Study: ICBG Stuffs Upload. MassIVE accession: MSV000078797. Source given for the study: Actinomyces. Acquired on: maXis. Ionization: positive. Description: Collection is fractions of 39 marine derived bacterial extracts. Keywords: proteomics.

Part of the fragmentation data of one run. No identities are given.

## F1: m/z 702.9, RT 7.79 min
52.9 31
111.1 36
118.6 26
159.0 42
227.0 100
360.2 26
365.0 29
484.8 28
580.7 28
600.6 28

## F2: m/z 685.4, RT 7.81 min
120.1 23
159.0 45
162.9 27
230.9 23
259.1 26
318.2 23
359.1 23
531.3 23
548.8 25
685.4 100

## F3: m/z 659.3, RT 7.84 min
161.1 29
171.1 29
205.3 27
495.3 28
542.8 35
657.5 35
657.6 44
659.1 27
659.3 100
659.6 36

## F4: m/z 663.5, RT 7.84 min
83.5 37
119.2 41
165.1 40
172.1 41
439.2 49
482.6 38
495.3 65
660.3 45
661.3 100
661.4 36

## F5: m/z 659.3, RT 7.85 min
298.9 3
342.2 4
391.2 4
392.2 4
409.2 4
570.7 3
659.3 100
659.5 4
659.5 4
659.6 4

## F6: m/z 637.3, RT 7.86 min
147.1 18
227.0 24
261.0 17
337.0 95
338.0 18
393.1 74
469.1 16
525.2 40
581.2 100
582.2 49

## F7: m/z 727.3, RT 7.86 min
211.2 4
392.2 4
659.3 100
660.3 21
661.3 12
677.3 7
685.4 15
685.5 4
686.4 10
725.6 6

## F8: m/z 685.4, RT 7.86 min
159.0 24
219.1 19
330.2 29
331.2 20
544.9 21
589.0 20
647.5 21
664.1 25
685.4 100
685.6 32

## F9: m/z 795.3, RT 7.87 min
157.1 27
285.8 13
388.8 16
659.3 100
660.3 80
661.3 16
662.3 14
727.3 27
728.3 15
755.5 13

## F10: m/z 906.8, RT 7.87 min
144.5 26
159.0 69
194.6 25
227.0 100
267.1 22
362.9 30
493.0 26
659.3 23
661.3 23
906.8 23

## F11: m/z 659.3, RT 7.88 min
313.2 4
391.2 5
439.2 7
489.3 4
491.3 4
495.3 5
561.3 4
657.1 4
657.6 6
659.3 100

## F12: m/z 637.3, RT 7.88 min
147.1 35
227.0 22
337.0 76
338.0 28
393.1 100
394.1 21
469.1 24
525.2 44
581.2 64
582.2 36

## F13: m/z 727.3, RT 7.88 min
123.0 15
159.0 23
164.0 14
392.2 16
520.8 14
659.3 100
660.3 44
685.4 36
725.2 16
727.6 15

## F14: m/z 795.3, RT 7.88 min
159.0 32
175.0 27
233.1 27
454.9 25
630.4 26
647.8 26
659.3 100
660.3 56
661.3 36
795.5 34

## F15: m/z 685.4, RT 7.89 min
59.7 28
123.1 30
235.1 30
391.2 31
393.9 32
583.5 30
583.6 28
648.8 30
683.4 54
685.4 100

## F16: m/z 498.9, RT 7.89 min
159.0 100
162.0 28
184.9 41
185.9 22
206.2 21
219.8 21
227.0 53
233.1 24
414.1 21
429.3 29

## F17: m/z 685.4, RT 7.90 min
159.0 34
172.8 20
353.3 19
402.9 22
420.9 19
441.2 26
533.4 19
614.5 20
683.5 20
685.4 100

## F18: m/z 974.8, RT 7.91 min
159.0 46
226.9 100
337.1 28
362.9 44
498.9 39
499.9 30
614.8 31
687.5 30
699.8 30
809.3 35

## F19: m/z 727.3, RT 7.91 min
109.1 34
163.0 34
205.1 40
253.0 35
372.9 34
385.2 37
579.4 37
685.4 100
686.4 64
709.5 36

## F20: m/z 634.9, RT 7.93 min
111.0 20
129.0 19
147.1 23
159.0 31
206.7 20
227.0 100
449.1 20
617.4 23
631.4 21
634.9 19

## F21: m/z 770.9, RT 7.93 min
159.0 30
175.5 15
227.0 100
265.2 13
329.2 14
366.9 13
430.9 13
573.2 13
767.4 17
769.2 14

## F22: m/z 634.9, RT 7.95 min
91.0 26
159.0 100
185.9 26
227.0 88
235.1 32
313.2 26
363.2 25
506.9 25
631.7 28
634.9 30

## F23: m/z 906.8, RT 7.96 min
159.0 26
227.0 100
235.1 31
288.9 26
362.9 46
427.7 20
430.9 27
542.8 24
903.1 24
903.6 22

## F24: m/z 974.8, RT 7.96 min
149.9 29
227.0 77
228.0 29
242.1 34
294.9 47
430.9 100
451.9 34
665.6 29
669.8 38
773.6 30

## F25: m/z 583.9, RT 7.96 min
226.9 20
330.9 21
353.2 23
485.4 18
487.8 23
538.0 22
575.2 18
582.4 35
583.9 100
584.0 19

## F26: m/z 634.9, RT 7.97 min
89.2 24
159.0 66
163.1 23
226.9 100
237.1 25
435.4 24
516.3 25
594.1 23
630.6 30
635.1 23

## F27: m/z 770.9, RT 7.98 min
136.1 22
159.0 73
167.1 22
226.9 100
362.9 28
418.7 21
430.9 34
443.2 23
512.3 21
534.8 23

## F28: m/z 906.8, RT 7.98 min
151.6 29
159.0 61
226.9 100
351.2 24
362.9 40
430.9 37
431.9 24
602.5 27
658.8 25
676.7 23

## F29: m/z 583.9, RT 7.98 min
106.9 25
207.1 23
330.9 22
367.5 22
445.3 25
459.8 22
512.4 23
582.4 23
583.9 100
584.1 23

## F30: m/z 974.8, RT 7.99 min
49.9 20
159.0 20
227.0 100
227.0 27
228.0 22
261.2 20
294.9 26
362.9 62
539.4 21
909.6 20

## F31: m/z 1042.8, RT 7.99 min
90.7 32
227.0 100
362.9 47
417.3 32
430.9 78
469.8 31
502.9 37
520.8 30
634.9 37
683.7 34

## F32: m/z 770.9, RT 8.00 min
134.1 17
159.0 100
159.0 18
161.0 15
227.0 100
362.9 39
395.8 15
397.3 15
430.9 18
749.5 19

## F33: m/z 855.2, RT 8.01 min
159.0 65
287.0 93
373.8 85
401.3 72
421.9 75
665.5 72
824.0 83
841.8 68
855.2 100
855.5 65

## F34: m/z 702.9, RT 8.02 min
64.0 13
89.5 15
159.0 49
164.0 15
227.0 100
228.0 17
626.3 14
683.5 16
700.5 21
701.0 14

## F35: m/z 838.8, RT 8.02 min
49.3 15
69.5 20
159.0 36
227.0 100
228.0 16
283.0 16
362.9 38
430.9 26
607.7 17
613.8 15

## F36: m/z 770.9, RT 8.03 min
67.7 12
159.0 39
227.0 100
362.9 34
430.9 15
569.1 12
602.3 12
652.4 13
696.6 12
770.6 19

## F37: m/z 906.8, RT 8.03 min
67.3 26
91.0 24
159.0 78
226.9 100
281.1 23
308.9 33
315.5 30
331.2 24
416.3 26
430.9 63

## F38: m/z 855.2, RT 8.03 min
175.0 35
226.9 50
271.0 33
287.0 100
332.9 36
440.5 31
613.5 46
852.2 32
855.2 87
855.4 34

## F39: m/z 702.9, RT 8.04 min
53.2 18
116.9 15
159.0 48
185.0 15
226.1 18
226.9 100
385.3 16
670.4 25
682.5 18
701.0 18

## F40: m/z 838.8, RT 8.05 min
109.1 14
159.0 40
226.9 100
228.0 13
295.0 14
345.2 12
362.9 29
362.9 30
669.6 14
706.5 15

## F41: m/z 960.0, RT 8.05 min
91.0 50
117.6 45
149.0 44
150.3 44
221.2 43
227.0 100
565.3 45
622.9 51
632.8 50
678.8 44

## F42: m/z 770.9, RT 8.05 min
56.6 12
107.1 11
115.9 11
131.1 13
159.0 41
219.1 10
226.9 100
352.8 11
362.9 11
430.9 17

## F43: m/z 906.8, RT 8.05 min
226.8 19
226.9 100
229.0 18
245.1 19
294.9 19
343.2 21
362.9 44
404.9 18
633.4 17
703.1 19

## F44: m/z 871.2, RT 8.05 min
159.0 20
175.1 26
216.9 24
227.0 100
264.9 20
375.2 20
605.2 21
848.8 27
869.1 23
871.5 21

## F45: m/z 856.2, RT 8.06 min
155.0 26
159.0 29
200.1 27
226.9 42
287.0 26
379.9 37
697.4 28
733.4 29
824.4 26
856.2 100

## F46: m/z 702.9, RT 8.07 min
47.2 12
103.1 12
119.1 12
159.0 60
161.0 12
227.0 100
255.2 13
342.0 11
410.3 11
702.5 13

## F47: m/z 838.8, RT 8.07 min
128.4 17
159.0 41
173.1 17
222.9 16
227.0 100
294.9 20
362.9 36
463.4 17
779.5 17
838.6 19

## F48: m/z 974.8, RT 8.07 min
139.5 25
227.0 100
242.9 24
245.7 22
362.9 36
430.9 29
498.9 26
536.0 22
755.7 23
872.7 22

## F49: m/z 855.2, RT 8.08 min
159.0 38
227.0 45
246.4 22
333.3 21
436.0 22
599.2 22
722.5 23
750.5 24
853.6 34
855.2 100

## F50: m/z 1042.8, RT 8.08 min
57.9 33
159.0 50
226.9 100
294.9 37
379.3 37
430.9 52
432.9 34
468.9 33
568.4 39
774.8 37

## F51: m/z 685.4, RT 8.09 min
92.0 11
263.1 13
298.9 10
377.2 10
381.4 11
563.4 12
668.1 11
685.4 100
685.6 21
685.6 12

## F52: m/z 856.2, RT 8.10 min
121.5 44
227.0 74
287.0 48
354.9 41
362.9 37
403.9 37
446.9 38
574.4 37
853.9 41
856.2 100

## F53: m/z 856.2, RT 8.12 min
108.0 33
111.8 34
159.0 40
169.0 33
227.0 80
332.9 37
362.9 39
557.3 33
631.9 37
856.2 100

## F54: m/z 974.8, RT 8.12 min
227.0 100
317.8 17
362.9 45
430.9 19
431.0 14
431.9 21
432.9 14
732.3 14
797.7 18
845.9 17

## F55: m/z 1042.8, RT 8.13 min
123.0 22
159.0 29
227.0 100
298.0 22
365.2 24
430.9 51
498.9 27
570.9 21
636.3 28
722.3 24

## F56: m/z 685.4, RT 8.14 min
59.1 13
341.2 13
353.9 11
442.8 11
639.4 12
643.4 12
683.6 14
685.4 100
685.6 16
685.6 11

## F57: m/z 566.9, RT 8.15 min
69.3 18
123.1 17
159.0 71
163.0 17
163.9 20
164.3 19
184.9 19
227.0 100
227.0 18
267.2 19

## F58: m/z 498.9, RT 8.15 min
143.7 31
159.0 100
227.0 70
227.1 24
345.3 22
368.7 31
457.3 24
496.3 26
497.3 34
497.4 25

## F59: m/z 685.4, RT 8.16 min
133.0 11
256.2 11
440.9 11
530.7 12
616.7 12
617.1 11
682.5 17
683.6 12
685.4 100
685.6 15

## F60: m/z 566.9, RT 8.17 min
48.6 17
144.4 19
151.4 19
159.0 74
167.1 18
227.0 100
233.1 17
373.7 21
566.9 18
567.0 21
